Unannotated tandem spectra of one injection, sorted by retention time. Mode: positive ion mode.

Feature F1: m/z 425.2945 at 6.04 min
[107.011 [27]; 107.087 [20]; 112.051 [25]; 114.956 [20]; 127.039 [22]; 156.038 [28]; 165.084 [22]; 169.025 [21]; 171.062 [22]; 175.139 [24]; 213.046 [20]; 214.891 [20]; 215.090 [100]; 216.094 [22]; 217.072 [27]; 217.099 [34]; 219.069 [20]; 221.157 [24]; 227.131 [26]; 230.110 [22]; 251.023 [20]; 251.190 [24]; 262.065 [24]; 264.970 [23]; 265.080 [36]; 271.916 [27]; 272.888 [22]; 336.204 [21]; 342.172 [23]; 345.848 [24]; 350.234 [21]; 350.845 [21]; 368.226 [21]; 368.257 [20]; 379.184 [23]; 389.421 [25]]

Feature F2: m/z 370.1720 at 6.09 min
[129.071 [7]; 130.059 [8]; 131.093 [7]; 133.097 [7]; 134.105 [8]; 135.119 [8]; 139.116 [7]; 147.029 [8]; 157.097 [7]; 158.036 [9]; 161.136 [8]; 167.033 [9]; 170.038 [7]; 177.083 [7]; 183.136 [7]; 198.047 [7]; 201.008 [7]; 201.047 [7]; 203.025 [8]; 208.123 [9]; 221.112 [7]; 223.088 [7]; 223.109 [7]; 225.162 [7]; 229.061 [8]; 237.061 [7]; 255.171 [8]; 268.263 [100]; 269.269 [21]; 275.012 [9]; 281.076 [8]; 289.139 [17]; 312.022 [8]; 313.021 [7]; 350.677 [7]; 354.882 [9]]

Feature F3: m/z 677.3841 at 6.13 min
[119.090 [20]; 131.087 [19]; 135.116 [22]; 145.056 [19]; 145.137 [26]; 149.132 [36]; 151.106 [18]; 159.119 [21]; 161.133 [22]; 163.128 [22]; 163.149 [33]; 169.128 [23]; 173.130 [20]; 177.164 [32]; 187.147 [31]; 212.749 [19]; 233.224 [35]; 243.212 [100]; 244.214 [19]; 257.162 [20]; 259.209 [18]; 261.222 [74]; 262.223 [40]; 263.226 [27]; 349.113 [20]; 353.267 [65]; 363.259 [21]; 386.141 [19]; 438.219 [26]; 444.803 [22]; 466.236 [22]; 477.181 [20]; 492.166 [21]; 512.291 [18]; 552.078 [21]; 675.358 [26]]

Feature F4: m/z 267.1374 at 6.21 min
[72.882 [48]; 107.087 [48]; 113.094 [52]; 118.918 [74]; 131.105 [88]; 133.072 [64]; 134.047 [64]; 134.103 [61]; 134.943 [71]; 140.917 [51]; 141.023 [59]; 153.128 [59]; 156.930 [65]; 156.977 [58]; 157.102 [59]; 158.188 [100]; 163.154 [64]; 168.076 [71]; 169.032 [80]; 171.028 [67]; 173.041 [59]; 177.948 [61]; 182.909 [48]; 191.143 [46]; 193.043 [46]; 193.082 [57]; 199.050 [49]; 201.002 [51]; 201.075 [54]; 203.124 [58]; 217.059 [85]; 219.853 [51]; 232.927 [61]; 249.936 [62]; 254.923 [48]; 263.087 [52]]

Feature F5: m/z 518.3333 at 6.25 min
[104.110 [31]; 143.991 [20]; 175.142 [20]; 184.074 [100]; 185.073 [37]; 187.040 [22]; 233.194 [21]; 244.096 [16]; 244.224 [19]; 248.143 [18]; 258.111 [17]; 267.139 [26]; 287.084 [25]; 302.137 [25]; 317.105 [19]; 317.165 [23]; 335.258 [33]; 338.280 [20]; 342.175 [15]; 364.174 [16]; 368.176 [16]; 383.326 [19]; 406.221 [23]; 407.256 [16]; 416.396 [18]; 424.477 [17]; 425.252 [15]; 433.936 [15]; 442.996 [18]; 447.301 [18]; 449.268 [15]; 451.811 [15]; 457.264 [20]; 509.003 [14]; 515.232 [15]; 515.413 [16]]

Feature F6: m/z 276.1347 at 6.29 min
[71.955 [29]; 98.976 [49]; 105.070 [62]; 123.022 [46]; 124.991 [39]; 128.987 [33]; 131.001 [82]; 137.062 [56]; 139.059 [35]; 140.919 [29]; 147.032 [100]; 156.037 [50]; 158.996 [31]; 160.044 [34]; 161.132 [61]; 171.005 [35]; 173.009 [36]; 184.069 [34]; 191.029 [36]; 196.920 [33]; 198.930 [40]; 201.926 [29]; 203.018 [53]; 204.977 [34]; 205.017 [36]; 205.037 [33]; 209.041 [38]; 211.080 [32]; 216.943 [69]; 234.951 [31]; 235.956 [57]; 236.944 [28]; 240.094 [42]; 251.995 [31]; 255.740 [31]; 256.262 [31]]

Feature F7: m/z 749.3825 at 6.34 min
[156.086 [7]; 181.100 [7]; 221.074 [7]; 251.124 [6]; 261.109 [6]; 267.119 [6]; 289.145 [7]; 291.033 [6]; 292.206 [8]; 319.057 [8]; 324.187 [6]; 337.073 [6]; 347.097 [6]; 355.063 [7]; 407.288 [6]; 437.195 [9]; 438.200 [6]; 470.186 [6]; 487.304 [6]; 503.254 [7]; 510.108 [8]; 519.274 [6]; 520.596 [6]; 526.767 [7]; 531.198 [6]; 571.285 [8]; 576.019 [9]; 579.109 [6]; 586.363 [7]; 587.316 [6]; 599.253 [6]; 601.590 [7]; 605.717 [7]; 632.132 [6]; 734.156 [6]; 749.372 [100]]

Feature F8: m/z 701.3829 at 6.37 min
[124.042 [36]; 128.958 [25]; 142.945 [31]; 158.966 [31]; 161.131 [35]; 265.138 [24]; 286.902 [26]; 305.270 [24]; 349.188 [24]; 359.166 [27]; 365.139 [30]; 365.230 [27]; 369.140 [24]; 391.293 [26]; 395.058 [27]; 401.230 [30]; 402.650 [34]; 413.283 [34]; 427.097 [24]; 431.262 [27]; 433.285 [24]; 433.836 [33]; 437.192 [100]; 438.197 [75]; 438.267 [35]; 439.230 [27]; 492.794 [30]; 502.669 [26]; 533.204 [28]; 541.509 [26]; 546.285 [39]; 564.578 [39]; 591.087 [31]; 625.240 [28]; 699.269 [27]; 699.395 [24]]

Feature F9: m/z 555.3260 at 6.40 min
[62.916 [13]; 98.985 [11]; 135.010 [12]; 141.166 [14]; 173.128 [12]; 184.069 [12]; 211.110 [11]; 219.108 [13]; 225.156 [14]; 229.122 [14]; 233.090 [12]; 251.118 [15]; 276.163 [15]; 277.067 [11]; 289.107 [12]; 289.155 [100]; 290.159 [11]; 291.151 [15]; 291.192 [12]; 300.887 [12]; 307.163 [22]; 309.223 [15]; 321.205 [13]; 322.144 [16]; 331.213 [12]; 333.190 [12]; 350.297 [18]; 357.200 [15]; 371.181 [13]; 397.114 [12]; 419.184 [13]; 425.905 [15]; 433.203 [13]; 458.759 [13]; 487.313 [12]; 553.372 [12]]

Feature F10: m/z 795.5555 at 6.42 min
[123.051 [31]; 137.058 [16]; 157.134 [20]; 197.250 [17]; 309.265 [22]; 313.148 [24]; 328.170 [21]; 335.154 [20]; 357.132 [17]; 360.397 [14]; 379.230 [17]; 388.276 [18]; 391.073 [24]; 392.310 [17]; 403.362 [17]; 407.188 [22]; 409.436 [17]; 412.038 [21]; 440.177 [20]; 465.773 [16]; 469.302 [29]; 513.215 [17]; 527.964 [14]; 529.397 [19]; 537.303 [22]; 544.343 [16]; 554.583 [28]; 557.000 [31]; 574.802 [20]; 582.193 [24]; 598.820 [20]; 644.214 [16]; 663.174 [19]; 703.254 [17]; 768.613 [17]; 795.544 [100]]

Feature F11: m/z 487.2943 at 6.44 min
[99.086 [90]; 104.109 [79]; 109.096 [70]; 110.104 [73]; 115.080 [71]; 133.066 [94]; 145.104 [67]; 158.151 [95]; 165.030 [68]; 185.034 [73]; 185.064 [100]; 195.109 [68]; 203.073 [97]; 220.926 [76]; 237.103 [76]; 240.916 [70]; 247.992 [81]; 279.190 [75]; 289.154 [67]; 290.161 [63]; 295.197 [84]; 300.079 [100]; 301.191 [62]; 314.202 [78]; 321.130 [68]; 347.186 [70]; 348.195 [68]; 349.083 [71]; 349.132 [70]; 353.197 [68]; 365.146 [67]; 374.266 [65]; 427.298 [73]; 459.245 [65]; 471.542 [84]; 481.294 [73]]

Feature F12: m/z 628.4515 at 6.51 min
[104.109 [8]; 135.121 [9]; 156.081 [10]; 225.183 [8]; 263.126 [7]; 278.954 [9]; 281.133 [8]; 285.128 [7]; 288.911 [7]; 289.147 [7]; 300.932 [8]; 315.965 [7]; 319.164 [10]; 321.167 [12]; 331.191 [7]; 334.247 [7]; 348.188 [8]; 359.204 [7]; 361.251 [9]; 364.261 [7]; 365.138 [12]; 365.185 [7]; 375.110 [8]; 538.341 [8]; 546.755 [9]; 561.327 [13]; 562.310 [7]; 563.387 [8]; 582.279 [7]; 583.313 [8]; 596.305 [8]; 606.417 [11]; 610.431 [100]; 611.435 [30]; 611.604 [9]; 612.437 [18]]

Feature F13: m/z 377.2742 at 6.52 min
[99.044 [30]; 105.070 [57]; 109.090 [28]; 109.104 [27]; 117.074 [45]; 120.082 [32]; 123.082 [34]; 131.086 [31]; 137.134 [28]; 143.111 [29]; 145.101 [33]; 147.120 [100]; 159.115 [47]; 161.098 [30]; 163.070 [30]; 173.137 [27]; 179.070 [30]; 185.129 [27]; 186.143 [27]; 187.145 [52]; 197.130 [31]; 207.037 [30]; 211.139 [29]; 213.162 [54]; 217.156 [36]; 225.161 [40]; 229.155 [30]; 240.138 [28]; 251.152 [34]; 257.185 [32]; 257.226 [31]; 259.158 [28]; 262.907 [30]; 266.284 [32]; 279.157 [29]; 374.266 [29]]

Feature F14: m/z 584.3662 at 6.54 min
[104.107 [13]; 118.119 [27]; 155.046 [14]; 227.124 [14]; 242.284 [16]; 247.169 [19]; 263.139 [17]; 275.105 [16]; 278.147 [17]; 289.155 [17]; 301.175 [15]; 301.201 [13]; 302.079 [13]; 306.924 [17]; 317.208 [21]; 319.144 [25]; 319.179 [20]; 321.241 [13]; 322.265 [15]; 332.184 [13]; 367.182 [25]; 367.208 [17]; 387.440 [14]; 388.228 [17]; 442.137 [14]; 447.287 [13]; 448.222 [15]; 480.243 [19]; 481.249 [35]; 482.238 [14]; 524.973 [13]; 525.182 [16]; 525.281 [100]; 526.285 [68]; 527.288 [24]; 567.315 [14]]

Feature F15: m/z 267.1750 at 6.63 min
[45.069 [21]; 98.984 [100]; 112.991 [18]; 119.085 [18]; 137.062 [12]; 156.018 [20]; 165.030 [18]; 167.128 [11]; 170.054 [17]; 172.939 [14]; 179.072 [21]; 180.957 [14]; 183.033 [14]; 184.072 [34]; 185.077 [17]; 193.134 [21]; 195.106 [18]; 199.116 [23]; 208.115 [22]; 209.931 [24]; 210.962 [17]; 211.130 [17]; 215.084 [28]; 228.113 [15]; 233.088 [10]; 233.155 [18]; 235.965 [21]; 241.033 [16]; 241.080 [15]; 244.056 [12]; 258.047 [17]; 265.099 [23]]

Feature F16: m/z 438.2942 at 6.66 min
[98.986 [31]; 118.977 [34]; 122.093 [27]; 140.068 [25]; 145.099 [43]; 155.017 [27]; 169.027 [37]; 173.023 [29]; 182.060 [30]; 184.080 [34]; 193.088 [33]; 223.091 [27]; 233.158 [28]; 246.231 [27]; 251.111 [25]; 253.115 [28]; 258.277 [29]; 265.174 [35]; 274.106 [29]; 298.097 [29]; 300.305 [32]; 308.058 [27]; 322.136 [30]; 332.049 [36]; 367.218 [25]; 372.677 [28]; 375.854 [31]; 377.186 [27]; 379.265 [29]; 391.010 [31]; 397.275 [68]; 398.273 [36]; 399.251 [27]; 416.839 [27]; 436.231 [51]; 438.289 [100]]

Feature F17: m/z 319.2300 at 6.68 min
[102.094 [33]; 105.074 [28]; 112.988 [37]; 118.920 [37]; 119.083 [100]; 121.098 [39]; 145.099 [44]; 147.120 [34]; 152.113 [25]; 156.001 [25]; 156.900 [25]; 161.101 [41]; 162.950 [33]; 163.978 [34]; 166.059 [37]; 173.051 [39]; 186.080 [39]; 186.983 [28]; 194.057 [26]; 196.892 [40]; 208.929 [27]; 214.970 [40]; 223.097 [44]; 224.003 [30]; 225.118 [30]; 225.999 [28]; 231.934 [32]; 242.008 [42]; 247.939 [43]; 255.120 [29]; 256.019 [32]; 261.186 [31]; 270.025 [34]; 272.990 [35]; 284.033 [31]; 303.114 [26]]

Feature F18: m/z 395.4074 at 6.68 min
[125.100 [42]; 140.144 [100]; 141.146 [34]; 144.005 [37]; 149.130 [25]; 167.079 [40]; 177.091 [25]; 178.128 [34]; 184.066 [27]; 193.068 [42]; 197.874 [19]; 223.100 [27]; 223.126 [31]; 226.064 [30]; 231.129 [24]; 235.134 [27]; 239.152 [19]; 249.150 [24]; 254.297 [28]; 254.990 [25]; 265.196 [27]; 280.245 [18]; 281.850 [19]; 286.325 [25]; 290.178 [31]; 302.851 [24]; 305.252 [19]; 328.108 [24]; 331.205 [27]; 333.174 [38]; 334.156 [29]; 339.214 [19]; 349.050 [21]; 358.325 [27]; 373.257 [33]; 375.233 [27]]

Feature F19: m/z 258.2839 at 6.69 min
[104.109 [23]; 106.070 [16]; 118.919 [63]; 118.996 [19]; 123.078 [15]; 133.072 [22]; 136.933 [100]; 146.977 [28]; 154.942 [45]; 157.037 [17]; 171.100 [24]; 172.952 [20]; 174.074 [27]; 174.989 [25]; 177.131 [22]; 179.136 [17]; 184.109 [21]; 190.956 [19]; 192.963 [22]; 198.917 [9]; 200.932 [25]; 210.968 [12]; 212.236 [21]; 212.925 [17]; 214.979 [18]; 216.081 [11]; 216.930 [22]; 225.948 [22]; 230.920 [18]; 235.950 [17]; 243.074 [18]; 245.027 [17]; 254.961 [20]; 256.205 [23]; 258.283 [21]]

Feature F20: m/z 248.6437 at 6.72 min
[95.093 [28]; 116.874 [38]; 121.101 [32]; 123.084 [35]; 131.993 [39]; 133.008 [28]; 133.068 [44]; 135.056 [35]; 136.071 [26]; 136.934 [23]; 137.034 [22]; 137.060 [100]; 140.917 [25]; 142.004 [31]; 158.928 [27]; 161.999 [47]; 162.022 [35]; 163.024 [25]; 164.920 [30]; 166.085 [35]; 167.919 [27]; 176.124 [34]; 178.104 [43]; 179.998 [32]; 181.068 [42]; 191.071 [21]; 193.126 [64]; 197.012 [35]; 197.085 [38]; 209.084 [31]; 216.991 [39]; 228.056 [41]; 232.129 [41]; 241.154 [8]; 244.140 [31]]

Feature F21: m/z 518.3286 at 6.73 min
[109.102 [18]; 116.107 [20]; 125.095 [16]; 133.102 [18]; 150.966 [16]; 158.998 [15]; 173.020 [15]; 175.052 [17]; 183.980 [21]; 184.074 [100]; 189.090 [16]; 192.883 [16]; 219.208 [21]; 241.989 [21]; 256.298 [16]; 257.037 [16]; 294.162 [19]; 302.159 [17]; 303.201 [16]; 313.282 [18]; 315.265 [16]; 333.847 [16]; 337.282 [15]; 338.284 [19]; 339.134 [15]; 339.981 [19]; 352.136 [16]; 356.914 [19]; 374.863 [16]; 384.918 [15]; 385.218 [17]; 396.333 [18]; 457.292 [19]; 459.246 [59]; 460.254 [18]; 516.290 [16]]

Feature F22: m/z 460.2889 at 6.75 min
[115.041 [18]; 154.944 [17]; 166.060 [17]; 172.135 [20]; 174.071 [22]; 176.992 [44]; 179.102 [17]; 194.998 [18]; 202.056 [19]; 230.140 [100]; 266.277 [16]; 274.168 [20]; 277.172 [20]; 282.018 [21]; 286.201 [98]; 286.239 [25]; 292.141 [21]; 319.264 [20]; 339.286 [16]; 342.264 [43]; 343.251 [33]; 347.167 [21]; 350.155 [17]; 351.150 [23]; 355.269 [20]; 382.442 [23]; 402.299 [16]; 413.192 [17]; 415.325 [19]; 417.238 [72]; 418.243 [21]; 424.186 [24]; 441.209 [17]; 450.159 [16]; 457.225 [23]; 458.277 [17]]

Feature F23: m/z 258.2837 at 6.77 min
[93.070 [24]; 98.984 [30]; 104.107 [94]; 105.072 [26]; 111.046 [25]; 112.989 [43]; 118.922 [56]; 131.005 [47]; 135.924 [30]; 136.931 [100]; 143.975 [23]; 153.932 [26]; 154.942 [51]; 160.929 [23]; 162.889 [22]; 162.953 [28]; 165.967 [23]; 171.105 [30]; 172.952 [30]; 175.147 [26]; 175.944 [24]; 178.934 [22]; 180.952 [31]; 183.068 [27]; 183.999 [24]; 184.078 [38]; 185.075 [20]; 189.019 [27]; 190.082 [24]; 198.922 [20]; 198.967 [66]; 210.018 [26]; 216.945 [28]; 228.968 [20]; 235.064 [20]; 240.030 [22]]

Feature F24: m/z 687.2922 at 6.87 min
[100.949 [24]; 104.109 [35]; 137.139 [40]; 239.239 [23]; 241.024 [23]; 289.135 [35]; 298.995 [32]; 331.154 [30]; 337.172 [22]; 339.148 [24]; 341.222 [27]; 347.282 [25]; 350.975 [23]; 358.054 [26]; 358.141 [31]; 362.269 [31]; 369.243 [25]; 371.234 [23]; 389.245 [23]; 391.250 [28]; 409.130 [24]; 413.267 [25]; 421.233 [29]; 446.295 [23]; 488.711 [29]; 500.431 [38]; 507.218 [63]; 507.280 [24]; 508.218 [65]; 509.229 [25]; 511.213 [26]; 525.226 [100]; 526.237 [52]; 537.284 [25]; 549.840 [33]; 552.251 [27]]

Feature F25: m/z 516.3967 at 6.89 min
[104.107 [53]; 108.092 [7]; 118.132 [7]; 132.100 [20]; 165.091 [7]; 181.038 [7]; 196.122 [8]; 235.134 [7]; 275.115 [7]; 286.302 [7]; 291.189 [6]; 303.166 [8]; 365.139 [7]; 376.228 [7]; 378.199 [7]; 381.131 [7]; 390.313 [7]; 398.189 [7]; 400.094 [6]; 407.232 [7]; 409.234 [6]; 412.264 [7]; 413.299 [7]; 419.154 [7]; 431.224 [7]; 431.319 [7]; 454.327 [7]; 456.685 [10]; 457.268 [7]; 459.275 [23]; 461.316 [6]; 462.393 [7]; 480.984 [6]; 487.321 [7]; 493.169 [8]; 516.391 [100]]

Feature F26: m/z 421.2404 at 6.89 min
[95.084 [29]; 97.099 [28]; 107.091 [34]; 109.100 [31]; 133.061 [30]; 146.098 [28]; 146.932 [29]; 146.982 [100]; 148.080 [27]; 149.015 [33]; 149.128 [27]; 156.061 [28]; 158.039 [42]; 176.985 [33]; 179.145 [31]; 182.079 [53]; 184.073 [28]; 187.046 [27]; 192.104 [28]; 196.956 [28]; 203.044 [28]; 222.143 [42]; 248.086 [37]; 256.173 [29]; 256.986 [32]; 268.934 [30]; 270.932 [33]; 283.205 [29]; 302.017 [31]; 321.147 [97]; 322.158 [32]; 335.177 [36]; 376.294 [28]; 388.282 [46]; 402.312 [30]; 419.277 [76]]

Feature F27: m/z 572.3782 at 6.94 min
[77.026 [12]; 104.012 [14]; 104.108 [32]; 105.075 [14]; 106.053 [15]; 122.106 [12]; 146.103 [12]; 155.011 [12]; 160.115 [13]; 173.023 [20]; 177.126 [12]; 184.073 [100]; 185.075 [34]; 190.159 [11]; 196.092 [26]; 228.113 [14]; 233.152 [14]; 233.185 [13]; 250.141 [12]; 262.126 [13]; 268.171 [12]; 276.116 [13]; 289.226 [11]; 301.136 [16]; 322.133 [12]; 378.897 [14]; 389.256 [13]; 389.300 [18]; 389.335 [13]; 390.420 [14]; 482.741 [14]; 511.230 [11]; 511.271 [19]; 512.270 [16]; 542.259 [12]; 572.371 [14]]

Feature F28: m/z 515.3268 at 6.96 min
[97.066 [13]; 123.087 [11]; 136.083 [18]; 139.073 [13]; 149.142 [14]; 153.094 [16]; 185.047 [13]; 185.091 [13]; 206.122 [11]; 216.151 [13]; 229.067 [13]; 241.903 [13]; 247.178 [11]; 253.153 [12]; 276.047 [13]; 277.179 [12]; 280.159 [16]; 280.209 [12]; 289.148 [12]; 291.152 [13]; 293.131 [12]; 303.183 [16]; 332.140 [12]; 358.253 [11]; 365.196 [14]; 371.153 [11]; 397.264 [13]; 413.809 [14]; 439.801 [13]; 457.277 [14]; 459.262 [11]; 470.824 [16]; 471.282 [13]; 512.371 [13]; 513.368 [16]; 515.320 [100]]

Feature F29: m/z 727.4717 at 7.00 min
[115.076 [91]; 133.086 [70]; 175.131 [66]; 185.013 [64]; 239.094 [85]; 254.212 [94]; 272.983 [64]; 279.157 [91]; 292.219 [75]; 301.146 [75]; 315.159 [64]; 333.208 [77]; 363.221 [72]; 374.239 [70]; 375.252 [64]; 384.094 [74]; 389.186 [79]; 405.235 [75]; 427.184 [72]; 455.168 [68]; 455.240 [79]; 456.851 [81]; 476.304 [100]; 487.295 [70]; 497.200 [77]; 512.809 [81]; 544.802 [74]; 590.787 [74]; 615.084 [72]; 629.093 [70]; 630.781 [66]; 688.375 [72]; 721.704 [98]; 723.983 [79]; 725.312 [74]; 725.478 [77]]

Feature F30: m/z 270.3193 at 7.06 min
[56.017 [44]; 104.111 [61]; 107.085 [55]; 124.991 [57]; 135.068 [44]; 136.950 [8]; 145.066 [43]; 145.106 [40]; 152.976 [44]; 168.040 [49]; 171.106 [100]; 172.112 [96]; 172.136 [71]; 172.918 [56]; 181.124 [25]; 181.186 [16]; 182.972 [33]; 184.113 [65]; 185.045 [47]; 185.094 [17]; 185.115 [24]; 195.813 [43]; 196.005 [44]; 206.016 [40]; 212.149 [49]; 219.097 [48]; 221.184 [72]; 228.176 [51]; 233.045 [45]; 250.875 [56]]

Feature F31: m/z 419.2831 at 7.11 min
[112.963 [10]; 127.037 [9]; 131.082 [9]; 142.058 [9]; 150.097 [10]; 153.015 [9]; 155.008 [8]; 155.065 [11]; 163.108 [10]; 165.055 [11]; 179.112 [10]; 188.057 [10]; 223.109 [11]; 235.125 [10]; 238.113 [9]; 262.110 [9]; 275.131 [9]; 276.265 [10]; 285.118 [10]; 286.686 [12]; 289.148 [8]; 293.131 [17]; 296.062 [9]; 305.167 [11]; 314.922 [12]; 329.194 [12]; 350.170 [9]; 363.253 [9]; 371.254 [10]; 372.254 [9]; 373.300 [10]; 377.151 [9]; 388.024 [9]; 417.209 [11]; 417.261 [10]; 419.277 [100]]

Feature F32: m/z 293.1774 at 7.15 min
[98.094 [20]; 109.106 [22]; 136.934 [24]; 141.068 [20]; 142.118 [23]; 147.113 [22]; 160.800 [7]; 161.151 [9]; 164.979 [21]; 175.021 [19]; 180.043 [30]; 182.048 [100]; 182.998 [17]; 183.084 [6]; 183.853 [13]; 184.088 [7]; 188.005 [20]; 188.986 [28]; 195.028 [16]; 211.023 [20]; 213.089 [16]; 213.880 [10]; 214.005 [23]; 216.054 [20]; 233.106 [9]; 237.125 [18]; 241.160 [8]; 243.040 [18]; 247.933 [22]; 252.245 [15]; 257.964 [22]; 277.145 [17]]

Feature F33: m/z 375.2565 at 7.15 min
[118.918 [41]; 127.034 [48]; 131.082 [39]; 135.054 [46]; 146.144 [42]; 149.050 [35]; 152.152 [26]; 163.057 [29]; 194.065 [25]; 219.175 [33]; 240.169 [27]; 243.077 [46]; 244.096 [34]; 249.107 [44]; 258.210 [31]; 268.161 [44]; 271.883 [37]; 275.148 [35]; 278.207 [40]; 278.997 [32]; 286.036 [45]; 288.837 [32]; 301.184 [31]; 307.199 [37]; 307.227 [28]; 308.159 [25]; 309.170 [27]; 311.087 [27]; 313.215 [36]; 315.176 [26]; 315.201 [27]; 331.121 [35]; 335.165 [29]; 359.079 [30]; 372.427 [30]; 375.251 [100]]

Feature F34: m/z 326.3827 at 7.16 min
[95.087 [17]; 105.072 [11]; 109.096 [13]; 119.090 [15]; 123.082 [12]; 133.065 [11]; 138.117 [11]; 147.076 [17]; 148.897 [13]; 149.057 [14]; 149.135 [15]; 156.890 [14]; 158.186 [11]; 184.204 [16]; 186.189 [11]; 186.221 [17]; 187.223 [14]; 194.912 [16]; 201.081 [14]; 207.057 [14]; 217.029 [13]; 223.028 [19]; 227.041 [13]; 231.174 [12]; 235.207 [14]; 238.261 [15]; 251.073 [12]; 268.917 [12]; 270.310 [14]; 286.315 [13]; 286.763 [16]; 287.300 [15]; 300.014 [13]; 303.107 [12]; 320.085 [11]; 326.378 [100]]

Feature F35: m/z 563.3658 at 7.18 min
[104.111 [13]; 111.078 [9]; 135.042 [9]; 162.950 [9]; 181.052 [10]; 223.129 [8]; 238.125 [8]; 270.320 [24]; 275.052 [7]; 275.121 [8]; 288.921 [7]; 291.811 [7]; 293.104 [7]; 293.172 [100]; 293.245 [7]; 294.173 [27]; 295.121 [8]; 295.192 [7]; 296.182 [7]; 331.223 [11]; 369.862 [7]; 375.318 [7]; 449.250 [7]; 450.120 [7]; 459.202 [7]; 463.246 [7]; 477.221 [10]; 495.243 [11]; 499.328 [8]; 501.309 [9]; 504.259 [7]; 534.243 [11]; 534.275 [7]; 541.263 [7]; 544.198 [8]; 563.358 [9]]

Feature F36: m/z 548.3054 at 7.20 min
[87.075 [18]; 133.969 [19]; 146.980 [18]; 147.081 [17]; 154.130 [21]; 189.992 [23]; 193.032 [21]; 193.078 [18]; 207.999 [53]; 233.190 [18]; 246.028 [23]; 252.103 [20]; 253.058 [21]; 270.329 [19]; 275.156 [22]; 285.249 [19]; 287.202 [20]; 292.165 [20]; 305.065 [20]; 321.211 [19]; 333.204 [20]; 340.840 [20]; 341.307 [93]; 356.121 [18]; 382.302 [19]; 402.219 [20]; 444.271 [26]; 461.262 [100]; 462.272 [29]; 486.974 [19]; 487.285 [52]; 488.285 [18]; 488.315 [21]; 530.291 [28]; 545.292 [27]; 545.420 [19]]

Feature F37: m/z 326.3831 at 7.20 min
[118.925 [15]; 123.113 [15]; 125.055 [15]; 139.111 [9]; 142.018 [15]; 142.165 [15]; 150.993 [12]; 158.191 [12]; 160.987 [18]; 162.943 [12]; 179.086 [15]; 181.086 [10]; 185.210 [10]; 186.224 [100]; 187.224 [31]; 191.178 [12]; 201.875 [11]; 206.989 [12]; 210.127 [15]; 210.964 [11]; 211.955 [9]; 223.189 [13]; 226.023 [11]; 227.101 [12]; 228.977 [11]; 234.076 [15]; 241.204 [9]; 247.854 [12]; 251.114 [12]; 257.136 [11]; 257.980 [12]; 261.164 [11]; 268.914 [19]; 275.990 [8]; 291.172 [12]; 307.074 [11]]

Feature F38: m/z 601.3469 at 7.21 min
[62.909 [17]; 91.998 [15]; 123.084 [17]; 145.049 [15]; 155.008 [35]; 173.028 [16]; 175.144 [17]; 205.132 [17]; 223.960 [22]; 247.175 [15]; 258.783 [18]; 261.040 [24]; 263.154 [21]; 267.272 [23]; 294.179 [16]; 314.149 [16]; 316.149 [16]; 317.084 [20]; 331.218 [70]; 333.235 [16]; 334.673 [19]; 337.406 [15]; 340.873 [17]; 341.306 [100]; 342.301 [27]; 344.318 [15]; 373.227 [17]; 389.260 [20]; 433.253 [16]; 456.341 [15]; 459.232 [18]; 497.333 [17]; 515.277 [18]; 521.244 [16]; 527.200 [18]; 599.414 [15]]

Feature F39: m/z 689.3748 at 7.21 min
[126.150 [15]; 127.149 [18]; 211.133 [19]; 231.165 [19]; 259.180 [18]; 268.976 [16]; 270.316 [17]; 291.226 [21]; 293.173 [33]; 295.180 [20]; 297.249 [18]; 320.178 [16]; 325.198 [24]; 337.154 [16]; 349.258 [20]; 350.893 [17]; 365.036 [16]; 370.965 [24]; 379.204 [22]; 387.244 [17]; 403.277 [16]; 416.197 [18]; 419.077 [16]; 419.182 [100]; 420.182 [52]; 421.174 [28]; 437.258 [16]; 465.253 [18]; 466.030 [18]; 478.269 [16]; 553.767 [16]; 585.375 [17]; 612.894 [16]; 664.404 [21]; 668.396 [16]; 687.429 [16]]

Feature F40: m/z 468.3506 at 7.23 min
[57.968 [30]; 98.983 [100]; 103.054 [26]; 107.085 [30]; 112.991 [25]; 114.134 [31]; 124.011 [24]; 125.104 [27]; 125.151 [38]; 133.111 [26]; 142.024 [29]; 151.071 [31]; 155.002 [29]; 155.023 [34]; 163.146 [28]; 169.084 [30]; 173.020 [27]; 174.029 [32]; 174.942 [31]; 233.076 [24]; 251.266 [34]; 253.188 [27]; 257.296 [26]; 272.149 [24]; 273.151 [25]; 286.312 [27]; 287.978 [29]; 289.212 [24]; 294.313 [37]; 312.323 [36]; 331.009 [29]; 381.221 [31]; 407.268 [27]; 425.260 [29]; 465.315 [43]; 466.313 [44]]

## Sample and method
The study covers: Acropora, Porites
Mass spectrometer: maXis
Preparation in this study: Tissue discs extracted in 70% methanol/30% water; Bruker maXis qTOF, water-acetonitrile gradient with 0.1% formic acid, 0.5 ml/min, positive mode data-dependent MS/MS.
Sample: extract: 70% methanol; setting: Starbuck island; method: maXis qTOF positive mode; transect sample: B; material: coral or algae tissue disc
Project: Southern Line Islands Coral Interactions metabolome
